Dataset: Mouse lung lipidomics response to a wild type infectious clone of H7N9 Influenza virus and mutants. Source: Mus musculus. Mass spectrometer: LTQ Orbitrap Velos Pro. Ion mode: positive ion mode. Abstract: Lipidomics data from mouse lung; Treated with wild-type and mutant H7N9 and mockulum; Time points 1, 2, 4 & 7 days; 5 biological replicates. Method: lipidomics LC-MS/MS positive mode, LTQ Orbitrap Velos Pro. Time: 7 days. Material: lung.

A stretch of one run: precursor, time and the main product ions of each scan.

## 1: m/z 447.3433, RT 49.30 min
No.|peak_mz|RA
1|85.114|17
2|99.105|13
3|141.078|64
4|148.974|6
5|289.089|100
6|307.151|32
7|431.126|7

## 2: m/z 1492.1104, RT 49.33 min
No.|peak_mz|RA
1|732.666|65
2|733.651|81
3|734.661|52
4|746.665|10
5|747.675|14
6|748.721|8
7|758.694|55
8|759.679|100
9|760.672|64
10|772.744|7
11|773.649|12
12|774.760|9
13|916.804|6
14|1126.324|5
15|1433.299|12

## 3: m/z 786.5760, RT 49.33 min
No.|peak_mz|RA
1|120.966|6
2|124.999|4
3|164.007|7
4|184.072|100
5|185.076|37
6|186.077|38
7|187.080|8
8|623.500|5
9|645.481|19

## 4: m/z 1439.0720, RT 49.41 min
No.|peak_mz|RA
1|705.719|12
2|706.619|79
3|707.600|64
4|720.599|10
5|721.635|9
6|732.624|85
7|733.594|100
8|734.656|14
9|746.587|9
10|747.716|15
11|915.696|10
12|916.703|33
13|917.752|22
14|1380.085|7

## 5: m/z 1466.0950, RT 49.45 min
No.|peak_mz|RA
1|732.631|66
2|733.642|100
3|734.615|61
4|746.617|7
5|747.617|16
6|748.641|9
7|916.844|5
8|917.719|5
9|1407.179|7

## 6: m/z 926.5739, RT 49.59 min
No.|peak_mz|RA
1|344.254|10
2|398.239|17
3|476.337|12
4|531.406|13
5|584.742|15
6|631.748|21
7|645.690|12
8|670.534|18
9|676.667|10
10|685.628|25
11|686.626|10
12|704.886|10
13|728.914|12
14|759.767|22
15|796.654|25
16|799.581|22
17|814.396|21
18|825.724|16
19|839.872|27
20|862.954|17
21|866.810|15
22|867.523|12
23|868.143|19
24|894.751|22
25|896.783|29
26|908.748|100
27|909.967|36
28|918.317|19

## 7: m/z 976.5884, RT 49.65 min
No.|peak_mz|RA
1|348.120|32
2|442.290|34
3|496.375|34
4|588.661|36
5|594.527|34
6|604.539|39
7|610.400|36
8|621.500|39
9|636.400|62
10|638.580|54
11|650.539|31
12|666.816|42
13|676.708|40
14|691.464|57
15|720.577|50
16|732.694|43
17|734.547|49
18|750.029|36
19|764.749|33
20|780.726|70
21|782.467|34
22|853.740|42
23|865.848|52
24|890.620|41
25|918.815|56
26|933.289|42
27|940.740|35
28|958.540|100

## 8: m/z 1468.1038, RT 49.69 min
No.|peak_mz|RA
1|124.999|10
2|184.072|100
3|185.076|22
4|186.077|10

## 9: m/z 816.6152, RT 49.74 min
No.|peak_mz|RA
1|184.041|15
2|630.702|5
3|631.618|42
4|675.586|100
5|756.628|6
6|757.621|5
7|758.655|75
8|798.731|9

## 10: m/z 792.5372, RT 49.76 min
No.|peak_mz|RA
1|184.013|16
2|649.577|9
3|650.624|27
4|651.577|100

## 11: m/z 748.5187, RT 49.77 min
No.|peak_mz|RA
1|184.020|17
2|361.298|22
3|388.270|100
4|388.944|5
5|688.567|9
6|689.556|7
7|730.603|22

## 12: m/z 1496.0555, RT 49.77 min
No.|peak_mz|RA
1|96.041|6
2|107.137|6
3|127.870|7
4|154.920|6
5|166.128|7
6|184.072|100
7|185.075|13
8|328.161|6
9|400.795|5
10|426.238|6
11|478.846|6
12|509.375|7
13|550.869|6
14|574.473|6
15|587.547|7
16|700.197|6
17|754.446|8
18|815.204|7
19|874.948|6
20|890.854|6
21|890.978|5
22|892.637|7
23|942.709|7
24|1056.011|6
25|1152.116|7
26|1298.135|23
27|1460.166|6

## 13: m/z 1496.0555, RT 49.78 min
No.|peak_mz|RA
1|522.531|18
2|731.640|14
3|732.691|96
4|733.653|66
5|735.665|23
6|739.884|31
7|746.753|12
8|747.804|19
9|748.757|26
10|749.725|37
11|760.398|20
12|762.827|36
13|764.801|100
14|765.787|48
15|779.858|49
16|780.681|19
17|782.857|12
18|791.802|15
19|922.195|12
20|947.964|14
21|1117.693|23
22|1130.923|58
23|1131.655|23
24|1144.542|29
25|1311.062|11
26|1437.388|14
27|1438.243|53
28|1479.431|53

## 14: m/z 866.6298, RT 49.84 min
No.|peak_mz|RA
1|184.025|7
2|653.732|5
3|680.662|6
4|681.619|100
5|682.300|5
6|725.651|49
7|806.714|10
8|807.710|8
9|808.669|14
10|848.700|21

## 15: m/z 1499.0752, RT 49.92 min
No.|peak_mz|RA
1|503.388|9
2|706.727|7
3|717.079|12
4|717.773|53
5|731.828|14
6|732.804|24
7|733.656|34
8|734.627|6
9|739.721|7
10|740.696|13
11|741.724|21
12|755.794|7
13|758.634|12
14|759.732|27
15|766.631|30
16|767.713|35
17|772.688|7
18|773.735|12
19|781.837|31
20|782.757|100
21|783.874|9
22|792.988|6
23|796.794|7
24|826.946|6
25|965.810|79
26|1340.171|6
27|1369.097|7
28|1440.323|7

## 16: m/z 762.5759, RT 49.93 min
No.|peak_mz|RA
1|164.007|5
2|184.072|100
3|185.076|32
4|186.077|35
5|187.080|7
6|621.482|11

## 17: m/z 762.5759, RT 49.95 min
No.|peak_mz|RA
1|184.036|100
2|185.006|39
3|186.007|40
4|186.993|8
5|621.516|71
6|639.623|6
7|719.541|71
8|744.641|7

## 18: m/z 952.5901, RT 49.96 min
No.|peak_mz|RA
1|229.218|18
2|293.110|24
3|307.190|20
4|329.190|19
5|341.163|28
6|354.145|18
7|397.338|32
8|404.329|23
9|451.162|25
10|497.505|18
11|528.198|20
12|610.807|33
13|648.431|21
14|691.450|20
15|694.683|18
16|696.669|46
17|757.744|30
18|782.639|35
19|811.551|21
20|824.762|60
21|828.914|43
22|875.877|21
23|893.869|18
24|902.164|18
25|908.718|20
26|922.325|31
27|932.892|57
28|934.798|100

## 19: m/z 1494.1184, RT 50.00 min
No.|peak_mz|RA
1|732.595|22
2|733.613|62
3|734.622|85
4|735.618|61
5|736.611|27
6|747.621|8
7|748.692|14
8|749.638|10
9|758.718|26
10|759.631|72
11|760.614|100
12|761.621|75
13|762.675|25
14|773.646|10
15|774.634|16
16|775.708|11
17|917.760|4
18|918.757|5
19|942.745|4
20|943.771|5
21|1435.148|15

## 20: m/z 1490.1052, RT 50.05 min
No.|peak_mz|RA
1|732.583|97
2|746.692|14
3|758.622|100
4|772.646|12
5|915.721|4
6|941.659|6
7|1431.234|5

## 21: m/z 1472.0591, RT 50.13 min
No.|peak_mz|RA
1|666.470|9
2|676.521|9
3|694.534|8
4|706.944|8
5|714.903|8
6|715.654|14
7|716.650|91
8|721.780|15
9|732.749|36
10|742.741|76
11|746.940|17
12|751.756|12
13|756.727|14
14|758.717|100
15|760.855|9
16|768.825|25
17|782.719|12
18|808.910|28
19|809.957|8
20|915.942|16
21|942.796|10
22|952.173|12
23|1018.191|11
24|1323.468|21
25|1333.099|9
26|1402.075|13
27|1415.209|34
28|1456.145|35

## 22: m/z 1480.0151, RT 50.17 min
No.|peak_mz|RA
1|599.702|12
2|600.522|6
3|720.864|30
4|721.599|69
5|722.689|100
6|723.573|58
7|732.664|18
8|733.682|11
9|736.749|19
10|740.656|17
11|748.778|72
12|749.718|59
13|758.656|33
14|759.735|70
15|760.719|78
16|761.553|17
17|773.739|26
18|774.747|19
19|775.760|11
20|847.837|9
21|882.819|12
22|906.757|22
23|916.885|6
24|931.834|7
25|932.830|7
26|1421.632|16
27|1422.334|16
28|1463.286|6

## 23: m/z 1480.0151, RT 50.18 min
No.|peak_mz|RA
1|599.705|7
2|706.667|7
3|720.701|54
4|721.697|100
5|722.714|44
6|732.639|26
7|734.554|6
8|735.705|9
9|736.612|15
10|740.547|5
11|746.609|9
12|748.680|44
13|758.639|64
14|759.688|100
15|760.669|44
16|762.867|8
17|772.670|8
18|773.747|14
19|774.776|19
20|903.933|7
21|904.764|5
22|942.791|9
23|943.810|7
24|1420.973|14
25|1421.722|7
26|1462.267|5

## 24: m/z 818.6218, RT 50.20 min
No.|peak_mz|RA
1|184.009|63
2|184.864|4
3|632.805|8
4|633.746|86
5|649.649|17
6|675.732|6
7|676.642|10
8|677.644|100
9|747.710|6
10|758.728|15
11|759.673|27
12|760.753|92
13|780.710|5
14|800.644|43

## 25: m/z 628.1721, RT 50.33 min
No.|peak_mz|RA
1|91.054|5
2|95.085|8
3|109.101|5
4|119.085|5
5|184.072|5
6|203.178|5
7|237.078|100
8|238.078|30
9|239.074|46
10|311.097|4
11|341.303|29
12|342.306|4

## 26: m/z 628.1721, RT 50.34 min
No.|peak_mz|RA
1|237.003|73
2|238.007|29
3|239.013|42
4|269.194|5
5|311.038|10
6|312.095|4
7|313.122|11
8|341.286|100
9|342.269|24
10|579.199|4
11|610.530|6
12|611.292|7

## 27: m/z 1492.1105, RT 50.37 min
No.|peak_mz|RA
1|732.647|60
2|733.632|90
3|734.627|63
4|746.678|10
5|747.667|13
6|748.737|12
7|758.659|63
8|759.629|100
9|760.656|61
10|772.683|12
11|773.628|14
12|774.676|11
13|915.782|4
14|916.810|6
15|942.817|6
16|943.760|5
17|1433.265|12

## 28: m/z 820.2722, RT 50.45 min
No.|peak_mz|RA
1|184.007|100
2|281.069|20
3|282.119|9
4|283.012|7
5|355.118|10
6|356.119|7
7|357.146|10
8|371.165|8
9|373.183|9
10|429.144|13
11|430.231|13
12|431.119|21
13|445.236|9
14|447.076|12
15|503.217|20
16|504.174|20
17|505.107|59
18|521.278|9
19|608.621|17
20|634.668|7
21|678.663|12
22|743.066|51
23|757.328|20
24|759.986|8
25|760.710|9
26|761.596|19
27|801.622|10
28|802.709|25

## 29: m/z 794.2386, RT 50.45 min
No.|peak_mz|RA
1|184.072|100
2|185.076|11

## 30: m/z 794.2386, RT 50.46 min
No.|peak_mz|RA
1|184.055|32
2|281.151|8
3|283.074|12
4|357.241|9
5|373.136|8
6|429.161|6
7|431.171|20
8|432.153|10
9|433.248|12
10|447.133|7
11|448.209|5
12|449.185|6
13|504.227|8
14|505.217|36
15|506.241|23
16|507.181|28
17|522.508|6
18|625.703|10
19|650.652|10
20|651.754|18
21|652.622|96
22|653.639|66
23|729.203|6
24|744.072|14
25|745.179|100
26|758.667|7
27|759.398|33
28|776.661|7
